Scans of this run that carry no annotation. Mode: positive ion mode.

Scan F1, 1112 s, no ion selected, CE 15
strong (>30%): 523.4720 537.4873 549.4878 550.6289 551.5032 563.5034 565.5190 577.5187 579.5339 603.5345

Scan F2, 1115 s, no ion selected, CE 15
strong (>30%): 523.4722 537.4875 549.4879 550.6287 551.5031 552.5069 563.5032 577.5188 579.5336 603.5345

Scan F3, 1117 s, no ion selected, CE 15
strong (>30%): 523.4720 537.4871 549.4875 550.6284 551.5027 563.5032 577.5185 579.5336 603.5343 663.6285

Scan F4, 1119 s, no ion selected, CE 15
strong (>30%): 523.4718 537.4877 549.4875 550.6286 551.5031 563.5034 577.5188 579.5337 603.5346 663.6281

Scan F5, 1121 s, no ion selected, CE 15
strong (>30%): 523.4722 537.4872 549.4872 550.6283 551.5027 563.5033 565.5188 577.5186 579.5333 603.5345

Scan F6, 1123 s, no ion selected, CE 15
strong (>30%): 523.4722 537.4871 549.4875 550.6282 551.5026 563.5028 565.5179 577.5187 579.5330 603.5342

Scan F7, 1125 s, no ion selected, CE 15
strong (>30%): 523.4718 537.4871 549.4872 550.6286 551.5026 552.5063 563.5030 577.5186 579.5334 603.5348

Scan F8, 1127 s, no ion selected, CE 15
strong (>30%): 523.4715 537.4869 549.4870 550.6281 551.5026 552.5060 563.5029 565.5178 577.5183 603.5342

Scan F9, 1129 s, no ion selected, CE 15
strong (>30%): 523.4722 537.4874 549.4875 550.6284 551.5028 552.5063 563.5032 577.5188 579.5328 603.5339

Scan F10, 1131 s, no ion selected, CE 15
strong (>30%): 523.4719 537.4870 549.4872 550.6287 551.5024 552.5064 563.5031 577.5185 579.5328 603.5343

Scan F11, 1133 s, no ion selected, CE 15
strong (>30%): 523.4714 537.4869 549.4872 550.6282 551.5024 552.5067 563.5026 577.5188 579.5328 603.5344

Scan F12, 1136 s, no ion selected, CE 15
strong (>30%): 523.4718 537.4872 549.4877 550.6285 551.5029 552.5063 563.5026 577.5187 579.5334 603.5343

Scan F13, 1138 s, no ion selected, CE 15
strong (>30%): 523.4722 537.4872 549.4875 550.6283 551.5027 552.5064 563.5032 565.5182 577.5189 603.5344

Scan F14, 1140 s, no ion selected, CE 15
strong (>30%): 523.4719 537.4874 549.4875 550.6284 551.5029 563.5031 565.5184 577.5188 579.5335 603.5347

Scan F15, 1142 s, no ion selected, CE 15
strong (>30%): 523.4719 537.4877 549.4879 550.6283 551.5029 552.5065 563.5033 577.5188 579.5339 603.5343

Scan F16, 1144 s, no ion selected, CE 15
strong (>30%): 523.4720 537.4873 549.4877 550.6285 551.5029 563.5034 575.5036 577.5188 579.5333 603.5339

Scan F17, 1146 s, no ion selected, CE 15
strong (>30%): 523.4720 537.4875 549.4878 550.6287 551.5032 552.5069 563.5037 565.5186 577.5189 603.5346

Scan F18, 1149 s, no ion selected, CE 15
strong (>30%): 523.4718 537.4875 549.4878 550.6285 551.5026 552.5063 563.5031 575.5031 577.5185 603.5342

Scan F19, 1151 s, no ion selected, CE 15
strong (>30%): 523.4719 537.4873 549.4877 550.6285 551.5029 563.5031 575.5035 577.5187 579.5336 603.5344

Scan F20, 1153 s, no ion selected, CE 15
strong (>30%): 523.4720 537.4875 549.4878 550.6285 551.5027 552.5068 563.5032 565.5183 577.5189 603.5342

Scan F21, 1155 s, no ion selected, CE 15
strong (>30%): 89.0599 133.0859 523.4717 537.4875 549.4874 550.6288 551.5031 563.5031 577.5190 603.5346

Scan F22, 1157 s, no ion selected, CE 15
strong (>30%): 89.0599 133.0859 365.1361 523.4717 537.4874 549.4873 550.6286 551.5026 577.5185 603.5348

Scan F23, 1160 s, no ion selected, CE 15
strong (>30%): 89.0599 133.0860 177.1122 337.1049 365.1357 537.4877 549.4877 550.6285 551.5027 577.5183

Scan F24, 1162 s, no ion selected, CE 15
strong (>30%): 89.0600 133.0861 177.1123 337.1048 365.1361 550.6288 551.5027 551.6318
medium (5-30%): 549.4881 577.5201

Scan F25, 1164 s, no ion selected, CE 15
strong (>30%): 89.0599 133.0861 177.1123 337.1042 365.1358 550.6290
medium (5-30%): 87.0444 283.2637 551.6314 701.4940

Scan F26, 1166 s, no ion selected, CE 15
strong (>30%): 89.0599 133.0859 177.1122 337.1049 365.1358 550.6275 701.4936
medium (5-30%): 87.0443 283.2629 679.5134

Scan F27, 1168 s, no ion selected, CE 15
strong (>30%): 89.0599 133.0859 177.1120 337.1049 365.1364 550.6286 679.5114 701.4943
medium (5-30%): 106.0654 196.1448

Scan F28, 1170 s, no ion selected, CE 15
strong (>30%): 89.0599 133.0861 177.1123 337.1054 365.1361 701.4940
medium (5-30%): 106.0654 196.1448 550.6279 679.5128

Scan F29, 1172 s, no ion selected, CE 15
strong (>30%): 89.0599 133.0861 177.1121 337.1049 365.1362 679.5124 701.4941
medium (5-30%): 106.0653 186.0588 196.1443

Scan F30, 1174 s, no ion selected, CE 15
strong (>30%): 89.0599 133.0862 177.1123 196.1447 337.1050 365.1364 679.5120 701.4943
medium (5-30%): 106.0654 927.6622

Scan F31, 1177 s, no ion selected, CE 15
strong (>30%): 89.0600 133.0860 177.1121 196.1446 337.1047 365.1363 679.5126 701.4942
medium (5-30%): 106.0654 186.0580

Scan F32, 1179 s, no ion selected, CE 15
strong (>30%): 89.0601 133.0862 177.1121 337.1042 365.1357
medium (5-30%): 106.0652 186.0578 196.1443 679.5125 701.4946

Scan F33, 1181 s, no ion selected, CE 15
strong (>30%): 89.0599 133.0860 177.1121 186.0582 196.1442 337.1055 365.1359 679.5107
medium (5-30%): 106.0654 701.4950

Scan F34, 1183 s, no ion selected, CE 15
strong (>30%): 89.0600 133.0861 177.1121 186.0582 196.1447 337.1042 365.1361 679.5112 701.4935
medium (5-30%): 106.0652

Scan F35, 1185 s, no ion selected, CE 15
strong (>30%): 89.0600 106.0657 133.0861 177.1124 196.1447 337.1052 365.1360 679.5112 701.4922
medium (5-30%): 186.0588

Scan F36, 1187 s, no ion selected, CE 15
strong (>30%): 89.0598 133.0860 177.1123 186.0583 337.1049 365.1362 679.5115
medium (5-30%): 106.0655 196.1449 701.4950

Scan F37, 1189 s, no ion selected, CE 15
strong (>30%): 89.0599 105.0702 106.0655 133.0861 177.1122 196.1445 337.1052 365.1360 679.5130 701.4928

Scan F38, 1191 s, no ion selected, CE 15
strong (>30%): 89.0600 133.0860 177.1126 186.0582 337.1041 365.1359 679.5125 701.4926
medium (5-30%): 106.0653 196.1445

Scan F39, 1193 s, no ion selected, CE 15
strong (>30%): 89.0599 106.0653 133.0860 177.1122 186.0579 196.1446 337.1049 365.1364 679.5117 701.4947

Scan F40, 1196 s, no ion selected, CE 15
strong (>30%): 89.0599 105.0701 106.0653 133.0862 177.1121 186.0578 196.1449 337.1044 365.1360 679.5109

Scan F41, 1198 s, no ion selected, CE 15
strong (>30%): 89.0600 106.0652 133.0861 177.1127 186.0582 196.1447 337.1052 365.1367
medium (5-30%): 105.0701 679.5117

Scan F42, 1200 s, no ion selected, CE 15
strong (>30%): 89.0599 106.0653 133.0859 177.1118 186.0579 196.1443 337.1048 365.1366 679.5114
medium (5-30%): 701.4930

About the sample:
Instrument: Waters SYNAPT G2-S
